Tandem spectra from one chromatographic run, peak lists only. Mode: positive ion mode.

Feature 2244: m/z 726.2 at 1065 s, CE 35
{"msms": [[714.1,254],[709.2,297],[708.2,974],[707.6,408],[515.3,254],[484.4,367],[371.8,815],[355.0,999],[352.6,226],[342.4,105]]}

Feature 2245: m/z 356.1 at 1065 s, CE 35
{"msms": [[164.2,90],[163.1,999]]}

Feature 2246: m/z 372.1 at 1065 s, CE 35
{"msms": [[355.0,999]]}

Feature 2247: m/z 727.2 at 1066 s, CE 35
{"msms": [[708.8,999],[701.5,138],[609.0,317],[551.2,951],[550.1,125],[535.9,126],[517.2,132],[371.6,155],[355.0,883],[340.4,114]]}

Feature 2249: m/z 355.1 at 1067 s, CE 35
{"msms": [[163.1,999]]}

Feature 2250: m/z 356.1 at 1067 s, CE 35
{"msms": [[164.1,85],[163.0,999]]}

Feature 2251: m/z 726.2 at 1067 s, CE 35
{"msms": [[709.6,72],[708.9,312],[707.7,999],[689.3,179],[665.6,102],[515.2,110],[488.8,83],[487.1,102],[354.8,100],[324.4,115]]}

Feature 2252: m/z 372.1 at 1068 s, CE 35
{"msms": [[356.1,38],[355.1,999]]}

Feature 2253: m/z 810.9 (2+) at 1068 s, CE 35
{"msms": [[1221.5,95],[1165.6,116],[1164.6,202],[788.1,186],[737.6,189],[736.6,999],[722.7,161],[680.6,325],[679.8,281],[666.1,166]]}

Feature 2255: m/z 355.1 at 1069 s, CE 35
{"msms": [[163.0,999],[145.1,34]]}

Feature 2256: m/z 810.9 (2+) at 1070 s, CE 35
{"msms": [[1164.6,321],[1065.6,153],[788.1,254],[737.1,999],[736.4,950],[723.0,180],[680.6,590],[679.9,589],[666.4,198],[665.8,170]]}

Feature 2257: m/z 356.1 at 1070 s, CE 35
{"msms": [[164.0,82],[163.1,999]]}

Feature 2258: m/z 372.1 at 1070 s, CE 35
{"msms": [[361.8,40],[355.0,999],[327.1,33],[283.2,40],[177.2,30],[133.2,110]]}

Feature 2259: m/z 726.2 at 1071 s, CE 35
{"msms": [[709.1,384],[708.1,999],[707.4,261],[702.8,147],[681.5,75],[533.5,109],[516.1,87],[514.8,114],[440.3,56],[355.2,55]]}

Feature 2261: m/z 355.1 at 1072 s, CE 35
{"msms": [[163.1,999],[145.1,38]]}

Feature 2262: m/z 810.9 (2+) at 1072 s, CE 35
{"msms": [[1165.6,104],[1164.6,173],[1065.6,105],[788.1,129],[737.6,218],[736.6,999],[722.5,110],[680.6,296],[679.9,375],[666.1,174]]}

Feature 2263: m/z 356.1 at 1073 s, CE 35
{"msms": [[164.1,71],[163.1,999]]}

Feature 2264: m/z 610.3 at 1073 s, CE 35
{"msms": [[578.4,68],[577.3,232],[449.3,230],[448.3,919],[436.2,145],[398.3,246],[397.3,999],[368.2,131],[365.3,134],[195.1,148]]}

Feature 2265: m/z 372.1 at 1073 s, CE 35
{"msms": [[362.0,74],[355.0,999],[354.4,77],[349.1,42],[328.1,59],[327.1,72],[277.2,65],[221.1,38],[177.1,173],[133.2,113]]}

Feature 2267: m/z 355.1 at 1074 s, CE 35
{"msms": [[163.1,999],[145.1,33]]}

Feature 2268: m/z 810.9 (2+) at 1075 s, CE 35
{"msms": [[1165.6,125],[1164.6,182],[1065.5,95],[788.1,152],[737.6,165],[736.7,999],[723.1,95],[722.5,123],[680.1,544],[666.1,172]]}

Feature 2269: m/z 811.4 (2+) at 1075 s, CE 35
{"msms": [[1165.6,102],[1164.6,170],[788.1,129],[737.6,180],[736.6,999],[723.1,112],[722.4,81],[680.6,265],[679.8,312],[666.1,145]]}

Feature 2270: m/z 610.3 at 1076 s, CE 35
{"msms": [[578.4,94],[577.3,216],[449.3,223],[448.3,999],[436.2,124],[398.3,201],[397.3,806],[368.2,103],[365.3,157],[195.1,152]]}

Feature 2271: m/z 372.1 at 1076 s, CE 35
{"msms": [[362.4,102],[355.1,999],[354.4,41],[353.2,67],[327.4,104],[283.3,40],[259.0,47],[221.0,65],[177.2,64],[133.1,171]]}

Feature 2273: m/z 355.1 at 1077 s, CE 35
{"msms": [[163.1,999],[145.1,32]]}

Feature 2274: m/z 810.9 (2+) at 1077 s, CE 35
{"msms": [[1221.5,101],[1165.5,119],[1164.6,232],[1065.5,100],[793.5,114],[788.1,192],[737.6,196],[736.6,999],[722.6,174],[680.1,703]]}

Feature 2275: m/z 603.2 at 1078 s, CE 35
{"msms": [[586.3,653],[585.2,999],[557.2,243],[412.3,165],[411.2,891],[341.1,205],[323.1,474],[298.2,194],[297.2,840],[249.2,167]]}

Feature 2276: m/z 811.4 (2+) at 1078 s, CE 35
{"msms": [[1165.6,135],[1164.6,174],[788.1,150],[737.5,343],[736.6,999],[722.5,122],[681.1,112],[680.1,599],[666.6,97],[665.8,106]]}

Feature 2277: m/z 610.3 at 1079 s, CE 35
{"msms": [[578.3,79],[577.3,251],[449.3,271],[448.2,845],[436.3,117],[398.2,234],[397.3,999],[368.2,107],[365.3,168],[195.1,157]]}

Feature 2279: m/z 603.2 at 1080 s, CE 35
{"msms": [[586.2,374],[585.3,640],[557.3,109],[412.2,219],[411.2,978],[323.3,141],[298.3,182],[297.1,999],[250.3,169],[249.2,174]]}

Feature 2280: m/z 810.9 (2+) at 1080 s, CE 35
{"msms": [[1165.6,242],[1164.6,297],[1065.6,172],[788.1,301],[737.1,999],[736.4,842],[722.6,246],[681.0,216],[680.1,976],[666.2,306]]}

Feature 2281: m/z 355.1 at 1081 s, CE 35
{"msms": [[163.1,999],[145.1,39]]}

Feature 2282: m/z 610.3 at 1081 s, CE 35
{"msms": [[577.3,250],[449.3,220],[448.3,999],[436.3,101],[398.3,245],[397.3,956],[396.6,110],[368.3,106],[365.3,127],[195.1,178]]}

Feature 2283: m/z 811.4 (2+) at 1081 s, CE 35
{"msms": [[1165.6,182],[1164.6,318],[1065.6,162],[788.0,195],[737.1,710],[736.4,999],[722.5,152],[681.1,174],[680.1,762],[666.2,265]]}

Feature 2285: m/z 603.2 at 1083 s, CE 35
{"msms": [[586.3,186],[585.3,493],[412.2,188],[411.2,940],[298.2,144],[297.1,999],[251.3,103],[250.3,131],[249.2,141],[187.1,54]]}

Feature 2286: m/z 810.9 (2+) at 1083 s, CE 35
{"msms": [[1165.6,129],[1164.6,209],[1065.6,117],[788.7,117],[737.6,200],[736.7,999],[722.6,193],[680.6,377],[679.9,438],[666.6,144]]}

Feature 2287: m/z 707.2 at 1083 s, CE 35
{"msms": [[514.9,176],[514.3,47],[497.2,95],[324.2,40],[323.1,999],[277.2,30]]}

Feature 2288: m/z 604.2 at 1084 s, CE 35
{"msms": [[586.2,184],[585.2,491],[412.2,241],[411.2,999],[298.2,159],[297.2,840],[251.2,111],[250.2,134],[249.1,153],[187.2,47]]}

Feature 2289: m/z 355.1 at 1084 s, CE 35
{"msms": [[164.2,31],[163.0,999],[145.1,32]]}

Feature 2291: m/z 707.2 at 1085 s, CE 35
{"msms": [[515.1,164],[514.5,63],[497.1,120],[323.2,999]]}

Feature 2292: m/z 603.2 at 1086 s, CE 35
{"msms": [[586.4,176],[585.3,446],[412.2,189],[411.2,999],[394.3,59],[298.2,139],[297.1,928],[251.2,92],[250.2,157],[249.1,139]]}

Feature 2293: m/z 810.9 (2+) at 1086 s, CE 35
{"msms": [[1165.6,112],[1164.6,179],[1065.6,88],[788.2,172],[737.6,174],[736.7,999],[723.1,111],[681.0,150],[680.1,585],[666.1,138]]}

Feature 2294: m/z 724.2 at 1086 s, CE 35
{"msms": [[706.9,999],[706.2,271],[515.0,765],[514.3,266],[497.2,37],[323.2,385]]}

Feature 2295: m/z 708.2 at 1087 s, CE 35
{"msms": [[515.8,43],[514.8,240],[498.1,36],[497.1,103],[324.3,164],[323.2,999]]}

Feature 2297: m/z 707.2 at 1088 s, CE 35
{"msms": [[514.8,205],[497.1,119],[323.1,999],[295.2,33]]}

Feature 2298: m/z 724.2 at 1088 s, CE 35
{"msms": [[706.7,970],[514.8,999],[497.0,65],[323.2,337]]}

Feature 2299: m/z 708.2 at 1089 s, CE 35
{"msms": [[515.9,31],[515.0,253],[514.3,48],[497.1,101],[324.2,145],[323.2,999]]}

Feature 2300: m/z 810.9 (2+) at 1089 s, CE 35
{"msms": [[1165.7,235],[1164.6,287],[788.6,239],[737.6,409],[737.0,746],[736.4,999],[722.7,273],[681.1,297],[680.1,962],[666.1,302]]}

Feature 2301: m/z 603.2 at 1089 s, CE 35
{"msms": [[586.3,314],[585.2,638],[557.3,135],[412.4,117],[411.2,974],[341.0,169],[323.1,209],[298.2,186],[297.1,999],[249.3,118]]}

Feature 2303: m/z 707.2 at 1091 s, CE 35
{"msms": [[514.9,223],[514.2,34],[497.1,118],[323.1,999]]}

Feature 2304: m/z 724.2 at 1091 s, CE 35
{"msms": [[706.8,613],[705.9,47],[514.8,999],[497.1,53],[323.2,279]]}

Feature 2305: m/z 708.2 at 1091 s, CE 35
{"msms": [[515.9,53],[514.9,340],[514.3,46],[497.1,122],[324.1,168],[323.1,999]]}

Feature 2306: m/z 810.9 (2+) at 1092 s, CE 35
{"msms": [[1221.6,103],[1165.6,117],[1164.5,182],[788.1,172],[737.6,189],[736.7,999],[722.7,163],[681.1,147],[680.1,558],[666.1,187]]}

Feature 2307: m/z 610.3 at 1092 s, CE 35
{"msms": [[577.4,248],[449.3,216],[448.3,999],[436.2,108],[398.3,222],[397.3,937],[368.2,122],[365.3,117],[236.2,101],[195.2,131]]}

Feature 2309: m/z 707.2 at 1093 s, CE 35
{"msms": [[514.9,309],[497.1,138],[323.1,999]]}

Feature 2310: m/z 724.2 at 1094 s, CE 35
{"msms": [[706.8,290],[706.2,67],[514.9,999],[514.2,162],[497.2,63],[323.2,228]]}

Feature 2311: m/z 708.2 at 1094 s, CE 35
{"msms": [[516.0,65],[514.9,415],[514.2,45],[498.1,34],[497.1,162],[324.2,156],[323.1,999]]}

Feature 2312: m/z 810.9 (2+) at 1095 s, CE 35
{"msms": [[1165.6,220],[1164.6,318],[1065.6,166],[788.2,237],[737.2,978],[736.4,999],[722.6,337],[681.0,206],[680.1,952],[666.2,339]]}

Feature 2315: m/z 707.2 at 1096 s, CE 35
{"msms": [[514.9,292],[514.3,43],[497.2,135],[323.1,999]]}

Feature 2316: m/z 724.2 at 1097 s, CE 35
{"msms": [[706.8,337],[705.9,31],[515.0,999],[514.3,226],[497.2,58],[323.2,315]]}

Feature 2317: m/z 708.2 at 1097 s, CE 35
{"msms": [[516.0,70],[514.8,486],[497.1,166],[324.1,165],[323.1,999]]}

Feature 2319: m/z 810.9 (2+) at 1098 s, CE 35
{"msms": [[1165.6,112],[1164.6,142],[793.4,110],[788.7,119],[737.6,167],[736.6,999],[722.7,160],[680.6,308],[679.9,400],[666.6,133]]}

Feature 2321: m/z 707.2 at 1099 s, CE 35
{"msms": [[514.8,369],[497.1,143],[323.2,999]]}

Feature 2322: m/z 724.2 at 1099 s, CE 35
{"msms": [[706.7,254],[514.8,999],[497.1,52],[323.2,217]]}

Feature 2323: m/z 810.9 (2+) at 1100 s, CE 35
{"msms": [[1165.6,105],[1164.6,219],[793.3,100],[788.1,169],[737.7,219],[736.6,999],[722.6,173],[681.0,146],[680.1,602],[665.9,96]]}

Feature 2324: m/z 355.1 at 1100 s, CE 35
{"msms": [[193.0,76],[163.0,999]]}

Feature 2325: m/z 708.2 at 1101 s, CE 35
{"msms": [[515.9,90],[515.0,426],[514.3,62],[497.1,149],[324.1,167],[323.1,999],[295.2,32]]}

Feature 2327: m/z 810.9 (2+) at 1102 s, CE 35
{"msms": [[1165.6,181],[1164.6,235],[787.8,179],[737.7,250],[737.0,694],[736.3,999],[722.6,220],[681.1,173],[680.1,928],[666.1,266]]}

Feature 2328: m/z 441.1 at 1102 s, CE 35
{"msms": [[423.1,999]]}

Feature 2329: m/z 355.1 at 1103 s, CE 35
{"msms": [[193.1,92],[163.1,999]]}

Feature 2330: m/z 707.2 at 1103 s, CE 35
{"msms": [[514.8,427],[497.2,140],[324.2,41],[323.3,999],[305.1,31],[295.3,34],[277.2,31]]}

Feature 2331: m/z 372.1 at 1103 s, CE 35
{"msms": [[354.9,999],[163.2,62]]}

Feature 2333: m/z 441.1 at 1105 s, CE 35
{"msms": [[423.1,999]]}

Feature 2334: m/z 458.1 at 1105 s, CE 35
{"msms": [[440.9,999],[423.2,255]]}

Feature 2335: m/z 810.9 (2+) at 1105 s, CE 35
{"msms": [[1164.6,209],[1065.6,117],[788.2,161],[737.5,126],[736.7,999],[722.4,95],[681.0,121],[680.1,574],[666.7,96],[665.8,93]]}

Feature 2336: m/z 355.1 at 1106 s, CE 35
{"msms": [[193.1,38],[163.0,999]]}

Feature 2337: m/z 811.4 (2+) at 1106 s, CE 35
{"msms": [[1165.6,97],[1164.6,167],[1065.5,86],[788.1,155],[737.6,197],[736.7,999],[722.7,142],[680.5,296],[679.8,259],[666.1,156]]}

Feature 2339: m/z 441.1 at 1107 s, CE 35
{"msms": [[423.2,999]]}

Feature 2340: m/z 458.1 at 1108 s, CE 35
{"msms": [[440.9,999],[440.3,153],[423.2,260]]}

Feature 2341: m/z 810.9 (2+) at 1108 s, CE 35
{"msms": [[1221.6,83],[1165.6,99],[1164.6,209],[1065.5,103],[788.1,138],[737.6,175],[736.7,999],[681.0,111],[680.1,623],[666.1,174]]}

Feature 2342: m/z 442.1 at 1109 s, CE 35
{"msms": [[424.1,165],[423.1,999]]}

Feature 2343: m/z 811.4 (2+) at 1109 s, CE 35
{"msms": [[1221.6,124],[1165.6,154],[1164.6,240],[788.2,242],[737.1,999],[736.4,759],[722.6,212],[680.6,464],[679.8,516],[666.2,230]]}

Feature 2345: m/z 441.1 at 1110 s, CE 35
{"msms": [[423.1,999]]}

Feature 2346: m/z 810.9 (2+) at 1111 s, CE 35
{"msms": [[1165.6,159],[1164.5,229],[1065.6,134],[788.2,125],[737.6,234],[736.6,999],[722.6,183],[681.1,130],[680.1,639],[666.2,244]]}

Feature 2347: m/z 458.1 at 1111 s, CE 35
{"msms": [[441.0,999],[440.3,55],[423.2,204]]}

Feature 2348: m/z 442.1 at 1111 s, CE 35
{"msms": [[424.2,205],[423.1,999]]}

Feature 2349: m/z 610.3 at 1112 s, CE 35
{"msms": [[577.3,228],[449.3,260],[448.3,941],[436.2,139],[398.3,245],[397.2,999],[368.3,114],[365.3,106],[236.2,86],[195.1,152]]}

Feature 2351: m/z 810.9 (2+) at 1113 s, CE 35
{"msms": [[1165.7,124],[1164.7,181],[1065.6,89],[788.2,178],[737.7,132],[736.7,999],[722.6,164],[680.6,368],[679.8,327],[666.1,183]]}

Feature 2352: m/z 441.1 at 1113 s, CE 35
{"msms": [[423.1,999]]}

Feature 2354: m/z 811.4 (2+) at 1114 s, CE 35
{"msms": [[1165.6,170],[1164.6,342],[793.5,143],[788.1,244],[737.1,755],[736.3,959],[723.1,167],[681.1,241],[680.1,999],[666.1,168]]}

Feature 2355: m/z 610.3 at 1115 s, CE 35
{"msms": [[577.3,215],[449.2,234],[448.3,999],[436.2,137],[398.3,257],[397.3,965],[396.6,127],[368.2,121],[365.3,117],[195.1,165]]}

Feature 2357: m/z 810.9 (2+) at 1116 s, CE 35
{"msms": [[1165.6,205],[1164.6,311],[1065.5,181],[793.2,161],[788.1,246],[737.1,967],[736.4,842],[722.6,209],[680.1,999],[666.2,256]]}

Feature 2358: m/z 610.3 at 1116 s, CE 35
{"msms": [[578.3,93],[577.3,278],[449.2,195],[448.3,999],[436.1,100],[398.4,258],[397.3,849],[368.3,110],[365.3,109],[195.1,165]]}

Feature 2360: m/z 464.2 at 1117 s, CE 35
{"msms": [[446.3,57],[445.4,54],[427.1,41],[419.3,42],[416.3,53],[295.0,911],[284.8,117],[258.9,178],[240.1,53],[153.1,999]]}

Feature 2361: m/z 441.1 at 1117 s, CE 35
{"msms": [[423.1,999],[418.6,37],[163.1,33]]}

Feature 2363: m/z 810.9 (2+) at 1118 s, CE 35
{"msms": [[1165.6,112],[1164.6,218],[788.2,173],[737.5,199],[736.6,999],[722.7,174],[680.6,366],[679.9,370],[666.6,87],[665.8,111]]}

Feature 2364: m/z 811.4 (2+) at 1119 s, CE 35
{"msms": [[1221.7,95],[1164.6,179],[1065.5,104],[788.2,129],[737.6,204],[736.7,999],[722.7,125],[681.1,108],[680.1,519],[666.1,164]]}

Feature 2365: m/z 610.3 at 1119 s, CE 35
{"msms": [[577.3,186],[449.4,265],[448.2,952],[436.2,112],[398.3,243],[397.3,999],[368.3,99],[365.3,122],[236.3,77],[195.2,160]]}

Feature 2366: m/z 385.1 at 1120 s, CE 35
{"msms": [[193.1,999]]}

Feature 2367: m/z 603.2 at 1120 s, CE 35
{"msms": [[586.3,309],[585.2,766],[429.2,72],[412.2,245],[411.2,845],[298.2,192],[297.1,999],[279.1,61],[251.1,93],[249.2,118]]}

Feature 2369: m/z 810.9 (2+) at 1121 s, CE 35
{"msms": [[1221.6,78],[1165.6,119],[1164.6,179],[788.2,166],[737.6,217],[736.6,999],[722.7,162],[680.6,307],[679.8,327],[666.1,168]]}

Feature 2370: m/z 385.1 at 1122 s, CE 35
{"msms": [[193.1,999]]}

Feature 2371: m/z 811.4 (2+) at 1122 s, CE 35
{"msms": [[1165.6,109],[1164.6,189],[1065.5,90],[788.1,192],[737.6,198],[736.6,999],[722.7,193],[681.1,98],[680.1,572],[665.9,113]]}

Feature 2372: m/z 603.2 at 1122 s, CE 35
{"msms": [[586.3,322],[585.3,708],[412.3,193],[411.2,990],[394.3,61],[393.2,80],[298.2,155],[297.1,999],[250.2,72],[249.2,110]]}

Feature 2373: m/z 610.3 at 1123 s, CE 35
{"msms": [[577.4,211],[449.3,248],[448.3,999],[436.1,118],[398.4,254],[397.3,981],[368.3,107],[365.3,127],[236.2,83],[195.1,149]]}

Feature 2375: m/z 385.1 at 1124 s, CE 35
{"msms": [[193.1,999]]}

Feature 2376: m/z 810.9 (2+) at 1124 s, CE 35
{"msms": [[1165.7,210],[1164.6,322],[1065.6,152],[788.2,311],[737.1,738],[736.5,999],[722.7,297],[680.5,607],[679.8,527],[666.1,307]]}

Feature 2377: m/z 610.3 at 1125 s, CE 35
{"msms": [[577.3,253],[449.2,226],[448.2,969],[436.3,129],[398.3,230],[397.3,999],[368.3,94],[365.2,150],[236.2,69],[195.1,162]]}

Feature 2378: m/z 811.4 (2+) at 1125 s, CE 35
{"msms": [[1165.6,166],[1164.6,274],[788.2,270],[737.1,999],[736.4,944],[723.2,167],[681.1,223],[680.1,901],[666.7,154],[665.8,151]]}

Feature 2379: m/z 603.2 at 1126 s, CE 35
{"msms": [[586.3,262],[585.3,723],[412.1,279],[411.3,940],[393.4,70],[298.2,155],[297.3,999],[251.3,95],[250.3,90],[249.2,182]]}

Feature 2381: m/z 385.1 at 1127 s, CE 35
{"msms": [[193.1,999]]}

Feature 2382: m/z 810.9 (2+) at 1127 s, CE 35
{"msms": [[1165.6,121],[1164.6,173],[1065.5,102],[787.9,145],[737.6,192],[736.7,999],[722.6,137],[680.9,117],[680.1,586],[665.9,117]]}

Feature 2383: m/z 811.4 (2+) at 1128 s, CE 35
{"msms": [[1221.7,90],[1165.7,111],[1164.6,173],[793.2,100],[788.1,162],[737.6,212],[736.6,999],[722.7,178],[680.9,100],[680.1,593]]}

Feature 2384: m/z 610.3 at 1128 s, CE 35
{"msms": [[577.3,234],[449.3,283],[448.2,934],[436.2,112],[398.3,206],[397.3,999],[368.3,93],[365.2,137],[236.2,67],[195.1,160]]}

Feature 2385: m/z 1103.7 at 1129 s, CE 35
{"msms": [[1084.6,116],[1083.6,201],[1044.5,214],[1043.4,335],[892.4,191],[666.3,415],[665.3,999],[647.3,239],[486.2,118],[485.3,110]]}

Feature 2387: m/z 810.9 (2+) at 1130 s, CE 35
{"msms": [[1165.6,122],[1164.5,198],[788.1,174],[737.5,156],[736.7,999],[723.3,99],[722.4,91],[680.5,386],[679.8,320],[666.1,237]]}

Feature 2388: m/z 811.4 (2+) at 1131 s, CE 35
{"msms": [[1165.6,187],[1164.6,321],[788.6,215],[788.0,203],[737.1,999],[736.4,968],[722.6,263],[680.6,612],[679.8,645],[666.1,340]]}

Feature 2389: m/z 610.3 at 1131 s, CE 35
{"msms": [[577.3,261],[449.2,256],[448.2,971],[436.3,95],[398.3,211],[397.3,999],[368.3,91],[365.2,104],[236.3,84],[195.2,130]]}

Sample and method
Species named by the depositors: Solanum melongena
Acquired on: LTQ-FT (Thermo Fisher Scientific)
Run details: tissue: flesh of fruit; organism: Solanum melongena; cultivar: Senryounigou
Dataset: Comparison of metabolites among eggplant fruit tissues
